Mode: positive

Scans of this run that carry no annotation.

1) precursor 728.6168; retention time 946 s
strong (>30%): 710.555 548.503 276.268
medium (5-30%): 712.558 711.613 711.562 550.503 549.507 530.491 294.288 294.278 277.271 276.310 276.301 272.260 259.240
weak (<5%): 710.649 566.509 368.320 338.305 260.241 96.079

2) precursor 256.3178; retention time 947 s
strong (>30%): 239.176 238.202 225.116 205.193 161.135 144.176 140.065 98.068
medium (5-30%): 254.197 254.149 254.116 241.117 240.065 238.143 198.186 196.028 151.108 148.959 145.102 134.093 90.065 83.057

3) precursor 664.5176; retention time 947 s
strong (>30%): 493.336 314.230 233.177 203.134 157.122 117.090 87.045
medium (5-30%): 664.511 656.508 644.464 468.315 461.121 412.284 411.120 351.761 343.129 313.725 291.228 290.200 203.121 175.134 156.045

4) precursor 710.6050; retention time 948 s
strong (>30%): 276.271
medium (5-30%): 707.638 663.099 613.478 531.497 368.343 301.176 294.274 283.284 283.256 277.251 276.299 275.340 266.147 253.190 227.130 215.163 213.165 185.148 125.936 118.092 101.075

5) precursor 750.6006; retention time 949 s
strong (>30%): 612.368 612.348 576.510 570.517 496.309 175.133 87.044
medium (5-30%): 679.613 669.928 562.910 403.766 374.930 350.785 350.232 349.262 320.257 319.737 271.228 262.196 157.117 136.095 99.081

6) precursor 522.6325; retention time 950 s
strong (>30%): 495.830 399.786 298.360 298.347 270.316
medium (5-30%): 505.039 503.122 496.845 495.860 493.843 459.797 360.793 322.810 312.089 299.357 299.345 287.812 269.310 244.248 205.996 190.903 133.085

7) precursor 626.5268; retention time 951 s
strong (>30%): 283.257
medium (5-30%): 624.396 610.460 569.393 569.382 554.379 523.410 445.335 415.258 410.326 403.086 388.791 360.043 337.282 313.274 284.257 283.297 283.160 239.171 233.175 215.008 151.114

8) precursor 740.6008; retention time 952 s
strong (>30%): 309.279
medium (5-30%): 310.284
weak (<5%): 724.537 723.538 600.507 599.509 570.391 470.328 337.309 311.302 311.284 310.311 309.335 233.175 184.071 177.119 149.128 140.071 133.082 89.066 89.059 81.072

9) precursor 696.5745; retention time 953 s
strong (>30%): 309.279
medium (5-30%): 679.499 310.281
weak (<5%): 694.571 694.546 681.474 680.497 335.294 311.285 310.329 309.341 309.196 265.262 177.111 133.100 133.090 89.061

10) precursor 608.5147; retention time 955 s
strong (>30%): 309.279
medium (5-30%): 591.445 310.283
weak (<5%): 592.450 356.066 355.070 311.284 310.314 310.306 309.360 309.355 309.348 299.061 285.014 239.100 221.133 177.110 167.058 133.086 107.079 89.060 87.044

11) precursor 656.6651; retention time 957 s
strong (>30%): 638.613 282.280 264.268
medium (5-30%): 640.625 639.640 639.604 638.690 621.613 620.604 569.388 310.284 300.322 300.291 283.283 282.328 265.269 265.250 264.290 252.266 95.088
weak (<5%): 248.245 83.085

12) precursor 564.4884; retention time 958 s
strong (>30%): 309.280
medium (5-30%): 548.429 547.416 310.283 309.337 309.317 89.060
weak (<5%): 564.481 547.449 523.427 404.230 397.900 382.062 310.303 293.199 282.277 213.897 210.121 209.122 186.964 161.130 106.046

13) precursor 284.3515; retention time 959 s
strong (>30%): 284.348 120.077
medium (5-30%): 282.277 282.241 272.920 268.126 263.891 257.888 251.094 249.116 233.937 210.918 199.996 176.133 171.094 167.069 155.141 149.066 132.090 97.100 96.919 90.968

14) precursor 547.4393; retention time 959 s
strong (>30%): 323.149 305.136 193.012
medium (5-30%): 347.166 346.164 337.160 306.143 305.170 298.340 211.022
weak (<5%): 530.362 529.375 416.094 365.195 324.148 307.140 306.124 305.192 253.072 194.018 193.038 113.133

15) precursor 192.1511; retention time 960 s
strong (>30%): 135.044 133.063 107.048 105.070 89.038
medium (5-30%): 190.168 179.062 176.116 174.091 174.081 166.068 165.014 134.066 122.964 121.966 108.902 107.068 106.062 103.052 91.046 79.053 77.037

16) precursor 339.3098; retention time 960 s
strong (>30%): 337.231 320.186 311.953 303.305 301.080 292.274 289.028 280.085 253.158 219.050 208.871 205.191 195.123 189.080 171.144 163.069 163.008 151.146 126.078 121.102 93.070 83.099

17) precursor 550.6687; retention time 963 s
strong (>30%): 550.669 306.139 305.163 305.139 298.371 298.349 194.018 193.013
medium (5-30%): 548.971 483.900 385.077 324.151 323.170 323.150 307.149 306.162 305.094 297.276 225.042 203.127 178.105 141.110

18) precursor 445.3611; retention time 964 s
strong (>30%): 427.318 149.029
medium (5-30%): 410.306 383.060 381.279 373.289 347.373 343.257 328.270 327.267 327.206 313.125 302.115 273.185 272.230 239.072 231.153 219.149 201.793 193.123 175.017 101.075

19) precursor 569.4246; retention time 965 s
strong (>30%): 569.427 566.632 554.577 554.521 553.432 537.447 523.418 457.260 401.147 387.118 385.179 385.085 381.189 371.224 311.294 272.258 235.998 234.057 217.835 211.060 185.114 109.101

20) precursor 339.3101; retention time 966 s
strong (>30%): 337.127 307.224 305.126 296.297 268.304 263.203 251.182 207.202 206.093 204.041 195.099 193.015 177.113 167.158 157.984 150.129 141.127 135.129 135.079 123.056 97.100 95.083

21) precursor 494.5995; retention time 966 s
strong (>30%): 341.064 271.321 270.314
medium (5-30%): 492.381 479.333 458.105 439.843 433.083 419.239 415.248 414.331 399.795 301.788 298.327 288.874 283.171 283.137 272.326 242.283 161.062 133.086 91.043

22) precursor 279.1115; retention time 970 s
strong (>30%): 279.116 219.053 149.023
medium (5-30%): 220.060 215.022 201.045 196.118 173.051 171.034 167.035 154.073 153.068 150.023 149.070 149.039 141.014 140.072 125.010 121.094 121.027 97.101 95.001

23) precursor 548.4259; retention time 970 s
strong (>30%): 323.150 305.138 193.011
medium (5-30%): 520.240 379.306 377.248 350.327 337.216 310.284 306.135 298.342 284.708 276.268 273.198 211.025 203.111 178.888 159.137 133.086 117.091 105.070 87.045

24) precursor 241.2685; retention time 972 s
strong (>30%): 241.271 239.145 228.102 226.892 226.183 226.100 210.090 195.125 184.180 180.174 178.949 177.960 171.148 171.110 167.069 153.066 152.066 151.088 150.056 149.109 94.065 91.072

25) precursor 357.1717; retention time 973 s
strong (>30%): 355.318 355.289 355.248 355.163 327.053 301.160 246.108 198.087 195.054 132.104 129.986 107.068 91.053
medium (5-30%): 342.075 339.117 328.063 312.210 267.029 261.012 171.070 150.090 81.071

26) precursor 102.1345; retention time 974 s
strong (>30%): 86.442 71.509 70.625

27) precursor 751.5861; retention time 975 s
strong (>30%): 319.741 231.149 203.129 175.132 160.149 117.090 117.083 99.079 87.045
medium (5-30%): 581.416 579.417 550.292 512.357 394.887 369.946 341.269 340.254 299.770 284.703 263.201 259.277 229.174

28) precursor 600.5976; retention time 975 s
strong (>30%): 582.544 300.296 282.279 264.263
medium (5-30%): 593.441 583.640 583.548 473.288 373.139 373.122 342.299 337.029 331.903 313.727 311.297 293.294 283.285 270.281 265.261 252.266 237.130 79.056

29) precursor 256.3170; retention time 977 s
strong (>30%): 256.321 144.174
medium (5-30%): 254.170 247.915 240.273 239.152 226.058 225.113 224.120 224.104 212.089 197.108 193.124 184.952 182.117 168.084 165.071 141.955 140.068 112.956 85.065 84.092

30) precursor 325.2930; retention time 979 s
strong (>30%): 300.024 288.159 286.949 284.011 281.193 279.105 279.089 267.925 233.900 232.986 219.057 199.170 173.996 158.959 153.100 149.029 135.116 120.080 107.965 96.080 91.052 79.056

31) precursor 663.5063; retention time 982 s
strong (>30%): 607.389 495.269 439.200 383.143 313.278
medium (5-30%): 663.501 660.678 552.324 536.302 534.523 497.292 495.341 495.331 440.212 395.262 383.168 353.227 250.202 213.115 203.125 175.132 87.042

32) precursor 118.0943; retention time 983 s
strong (>30%): 86.095
medium (5-30%): 102.290 101.157 93.373 77.120 76.735

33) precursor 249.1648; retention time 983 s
strong (>30%): 247.240 241.983 196.963 109.074
medium (5-30%): 241.995 230.083 223.992 206.900 201.063 197.039 191.085 190.895 180.086 176.969 173.129 159.092 137.073 135.911 119.087 116.050 107.072 80.058

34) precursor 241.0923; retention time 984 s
strong (>30%): 239.118 239.109 225.070 221.075 210.030 209.910 207.131 201.980 198.128 196.966 186.218 183.100 170.092 157.077 111.969 111.030 106.030 99.042 95.086 93.073 90.976 80.049

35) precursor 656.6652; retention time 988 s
strong (>30%): 638.611 300.288 282.277 265.248 264.270
medium (5-30%): 656.674 639.606 639.498 638.714 638.512 605.932 370.214 357.151 300.317 283.287 282.315 282.300 280.170 265.280 224.173 177.106 99.079

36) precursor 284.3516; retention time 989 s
strong (>30%): 280.888 257.888 256.734 251.194 236.939 226.079 215.179 196.910 186.090 167.953 163.131 158.099 152.064 149.004 148.984 132.006 105.071 85.064

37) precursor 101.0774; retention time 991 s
strong (>30%): 98.982
medium (5-30%): 76.966

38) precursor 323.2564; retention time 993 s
strong (>30%): 293.154 279.133 265.049 237.067 232.103 231.907 223.014 221.198 219.066 211.105 201.130 194.017 187.105 177.074 133.169 116.992 113.060 107.026 99.004 91.052 89.061 79.053

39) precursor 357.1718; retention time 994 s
strong (>30%): 357.171 355.152
medium (5-30%): 355.304 355.271 355.183 341.069 340.133 325.036 321.277 278.047 226.222 195.116 185.081 175.104 172.131 152.058 150.135 142.942 119.076 111.081 103.077 101.075

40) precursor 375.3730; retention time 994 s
strong (>30%): 327.057 253.215
medium (5-30%): 373.139 373.125 357.182 357.147 341.099 296.266 282.998 281.049 279.090 256.168 253.251 251.191 217.117 197.187 175.128 162.048 135.116 105.066 101.060 81.068

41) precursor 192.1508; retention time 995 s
strong (>30%): 135.043 133.066 105.070
medium (5-30%): 174.095 165.049 160.055 150.131 134.077 120.087 107.050 105.046 103.054 95.083 95.047 90.010 89.035 79.053 77.040
weak (<5%): 108.904 106.073 103.027 98.978

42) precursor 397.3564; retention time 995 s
strong (>30%): 357.149
medium (5-30%): 397.358 395.305 359.135 358.153 355.159 350.192 303.239 261.057 231.164 210.996 209.099 195.121 177.116 168.048 145.967 133.081 131.089 118.084 117.070 116.067
weak (<5%): 303.183

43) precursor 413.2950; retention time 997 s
strong (>30%): 411.327 301.143 189.018
medium (5-30%): 411.284 396.124 358.164 357.172 357.150 355.150 343.179 319.149 302.143 301.188 301.169 272.172 237.154 206.062 191.009 171.001 165.173 165.039 159.098

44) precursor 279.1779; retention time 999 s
strong (>30%): 219.055 201.046 149.022
medium (5-30%): 277.246 220.075 219.066 205.087 183.057 183.036 174.054 173.068 173.057 173.046 171.035 167.034 154.074 153.066 129.069 121.027 111.081 100.041 81.068

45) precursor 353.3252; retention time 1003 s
strong (>30%): 353.330 351.227 151.100 140.072 139.034 138.070 133.092 103.075 87.046
medium (5-30%): 351.175 335.325 310.066 273.183 249.109 246.137 240.167 235.060 229.216 175.132 142.938 135.114 119.096

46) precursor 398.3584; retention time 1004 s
strong (>30%): 357.144
medium (5-30%): 396.319 396.138 379.304 360.340 358.150 357.205 357.081 354.295 305.086 287.085 279.177 279.090 206.982 200.950 191.109 184.890 183.118 159.061 142.936 132.087 93.070

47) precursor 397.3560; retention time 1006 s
strong (>30%): 357.146
medium (5-30%): 395.309 375.196 375.158 358.146 357.167
weak (<5%): 395.330 394.292 351.175 341.306 337.155 337.141 319.929 293.180 229.160 207.006 185.216 161.025 157.102 119.951 101.060 84.091

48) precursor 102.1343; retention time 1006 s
strong (>30%): 102.131
medium (5-30%): 100.082

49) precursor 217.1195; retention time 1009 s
strong (>30%): 198.070 187.052 176.995 157.027 131.163 121.097 90.971
medium (5-30%): 189.002 96.114

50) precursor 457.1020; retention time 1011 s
strong (>30%): 374.122 373.150 373.122 357.150 357.135 199.137
medium (5-30%): 457.104 429.110 423.125 389.095 384.046 377.073 357.179 330.207 290.294 261.993 202.147 191.894 173.048 146.113 123.942 108.043

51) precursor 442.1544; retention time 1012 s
strong (>30%): 357.144
medium (5-30%): 439.359 425.312 403.089 399.178 375.155 374.131 373.121 359.142 358.143 347.320 327.057 317.003 309.140 258.826 216.997 201.882 199.925 193.014 176.011 123.939 117.098

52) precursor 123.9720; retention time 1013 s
strong (>30%): 122.114 122.096
medium (5-30%): 121.965 107.073 106.064
weak (<5%): 94.121 70.952

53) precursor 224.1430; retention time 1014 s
strong (>30%): 165.055 121.065 93.070 91.055
medium (5-30%): 166.057 163.040 119.048 107.048 103.054 94.074 92.062
weak (<5%): 135.041 121.091 120.053 119.062 118.041 105.046 95.051 90.047 79.056 77.041 77.038

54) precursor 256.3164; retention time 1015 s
strong (>30%): 252.930 251.903 246.024 236.982 234.875 233.919 228.920 225.897 223.090 206.889 197.028 179.023 178.949 177.052 171.886 135.972 134.095 123.122 117.959 117.949 113.954 84.959

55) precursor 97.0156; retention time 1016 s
strong (>30%): 95.509 86.504 77.505
medium (5-30%): 94.813 86.426 84.947

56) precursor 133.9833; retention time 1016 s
strong (>30%): 116.971 115.966 109.008 107.011 104.960 98.007 92.946
medium (5-30%): 122.962 121.963 119.950 118.968 114.035 110.959 110.910 110.012 108.997 106.014 103.943 100.946 99.008 89.999 75.935

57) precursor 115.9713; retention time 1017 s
strong (>30%): 114.044 113.963 109.010 105.040 103.060 100.005 99.951 95.015 93.956 92.950 75.930 74.937
medium (5-30%): 110.959 106.041 105.032 104.022 101.953 93.939 90.967 76.935 72.937 71.927

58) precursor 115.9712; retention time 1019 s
strong (>30%): 111.968 108.957 108.023 105.038 103.027 100.005 98.014 95.017 91.002 90.947 76.932 72.937
medium (5-30%): 113.965 109.008 106.965 102.940 101.944 93.958 92.950 85.006 84.938 75.922

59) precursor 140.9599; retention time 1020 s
strong (>30%): 136.950 135.950 132.963 131.973 131.952 119.952 118.941 117.945 116.972 115.964 101.941 83.929
medium (5-30%): 133.941 127.960 126.977 106.018 104.027 96.011 85.946 85.930 84.968 84.931

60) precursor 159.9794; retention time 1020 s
strong (>30%): 149.985 148.962 118.969 116.971 102.947
medium (5-30%): 155.993 153.957 150.983 150.960 150.951 148.979 145.959 140.955 136.954 133.971 125.963 117.961 113.962 112.953 102.968 102.091 96.968

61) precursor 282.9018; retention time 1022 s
strong (>30%): 259.898 254.888 251.919 249.908 236.880 231.899 226.895 208.881 136.952
medium (5-30%): 271.907 270.913 264.048 253.890 250.910 248.916 234.886 224.901 217.878 213.890 163.110 161.054 146.930

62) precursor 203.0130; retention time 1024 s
strong (>30%): 187.969 182.978 174.007 159.972 155.978 150.957 148.977 136.955 132.996 131.973 114.958 90.946 84.960 84.936
medium (5-30%): 163.971 149.989 148.963 134.966 118.941 102.945 92.984 92.949

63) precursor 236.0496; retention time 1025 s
strong (>30%): 194.993 176.986 153.957
medium (5-30%): 227.894 225.889 194.935 193.028 178.995 172.992 158.972 155.975 148.986 147.932 145.991 140.001 135.946 130.982 109.931 106.992 102.947 90.946 84.959
